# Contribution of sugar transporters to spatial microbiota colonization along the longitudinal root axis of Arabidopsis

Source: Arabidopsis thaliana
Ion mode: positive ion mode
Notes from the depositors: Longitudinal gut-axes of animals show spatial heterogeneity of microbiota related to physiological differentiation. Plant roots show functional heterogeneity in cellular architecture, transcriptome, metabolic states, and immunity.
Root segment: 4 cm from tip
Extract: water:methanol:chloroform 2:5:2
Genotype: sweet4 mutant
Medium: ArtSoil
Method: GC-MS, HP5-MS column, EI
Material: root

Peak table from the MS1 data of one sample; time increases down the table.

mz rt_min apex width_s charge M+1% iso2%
228.0 5.31 1.7e3 1 - - -
220.1 5.32 3.5e3 1 - - -
90.0 5.35 9.5e3 1 - - -
96.0 5.35 8.9e3 1 - - -
87.0 5.35 8.6e3 2 - - -
61.0 5.35 7.9e3 2 - - -
231.0 5.35 4.8e3 1 1 17 -
102.0 5.35 4.5e3 2 - - -
181.0 5.35 3.7e3 1 1 17 -
83.0 5.35 2.9e3 2 - - -
121.0 5.35 2.3e3 1 - - -
122.0 5.35 1.3e3 1 - - -
216.1 5.35 1.2e4 1 1 16 7
137.0 5.35 9.7e3 1 1 15 -
117.0 5.35 8.9e3 3 - - -
105.0 5.35 7.5e3 3 - - -
124.0 5.35 5.5e3 1 - - -
111.0 5.35 3.5e3 2 - - -
114.0 5.35 2.4e3 2 - - -
95.0 5.35 1.8e3 2 - - -
170.0 5.35 1.6e3 2 1 22 -
228.0 5.36 1.7e3 1 - - -
193.0 5.39 4.6e3 3 - - -
251.0 5.39 3.6e3 1 1 28 20
177.0 5.39 3.3e3 2 - - -
124.9 5.39 2.4e3 2 - - -
234.9 5.39 1.4e3 1 - - -
175.0 5.39 1.1e4 1 1 22 -
249.0 5.39 9.2e3 1 1 23 -
189.0 5.39 7.1e3 1 1 21 -
159.1 5.39 5.6e3 2 - - -
140.0 5.39 2.8e3 1 - - -
174.0 5.39 2.4e3 2 - - -
161.0 5.39 1.9e3 1 - - -
178.9 5.39 1.7e3 2 - - -
247.0 5.39 1.5e3 1 - - -
162.9 5.39 1.3e3 2 - - -
262.1 5.40 9.8e3 1 - - -
160.0 5.40 6.9e3 1 - - -
216.0 5.43 6.5e3 1 1 16 8
93.0 5.43 5.2e3 2 1 13 -
99.0 5.44 3.9e3 2 - - -
89.0 5.46 1.0e4 2 - - -
119.0 5.46 6.0e3 2 - - -
144.0 5.46 3.8e3 8 - - -
66.9 5.47 2.8e3 5 - - -
121.0 5.48 1.3e3 1 - - -
84.1 5.50 7.4e3 3 - - -
99.1 5.50 6.4e3 1 - - -
142.1 5.50 6.4e3 1 - - -
112.1 5.50 2.6e3 2 - - -
98.1 5.50 5.0e3 1 - - -
81.0 5.51 9.8e3 1 - - -
156.0 5.51 1.9e3 2 - - -
170.0 5.51 1.9e3 1 - - -
155.0 5.51 9.0e3 1 - - -
161.0 5.51 2.5e3 1 - - -
235.0 5.51 3.5e3 1 - - -
117.0 5.53 1.0e4 2 - - -
128.0 5.55 7.6e3 1 - - -
129.0 5.55 1.8e3 3 - - -
83.0 5.56 3.0e3 5 - - -
251.0 5.57 1.7e3 1 - - -
95.0 5.59 1.8e3 2 - - -
208.9 5.60 1.5e3 6 - - -
249.0 5.61 3.0e3 3 - - -
129.0 5.62 1.7e3 1 - - -
157.0 5.62 1.5e3 2 - - -
265.0 5.62 4.1e3 1 1 25 26
193.0 5.62 1.8e3 2 1 23 -
112.0 5.65 1.4e3 2 - - -
85.1 5.65 1.1e4 2 - - -
84.1 5.65 5.2e3 1 - - -
98.0 5.65 3.4e3 2 - - -
104.0 5.66 1.1e4 1 - - -
89.0 5.66 1.1e4 1 - - -
119.1 5.66 7.1e3 2 - - -
99.0 5.66 2.0e3 2 - - -
66.9 5.69 2.6e3 12 - - -
159.9 5.70 1.9e3 1 - - -
84.1 5.71 4.0e3 2 - - -
155.0 5.72 1.9e3 1 - - -
167.0 5.73 2.1e3 1 - - -
163.0 5.73 1.6e3 1 - - -
137.0 5.73 1.5e3 1 - - -
113.1 5.74 9.5e3 1 - - -
112.1 5.74 4.8e3 1 - - -
98.1 5.78 5.5e3 2 - - -
99.1 5.79 6.5e3 2 - - -
129.1 5.79 4.0e3 2 - - -
83.0 5.79 3.1e3 2 - - -
190.1 5.81 2.3e3 3 - - -
251.0 5.82 2.7e3 1 - - -
162.9 5.82 1.4e3 1 - - -
150.0 5.84 4.8e3 2 - - -
151.0 5.84 2.4e3 2 - - -
175.1 5.85 7.5e3 1 1 15 9
160.0 5.85 2.7e3 1 1 19 -
219.1 5.86 3.2e3 1 - - -
129.0 5.86 2.4e3 2 - - -
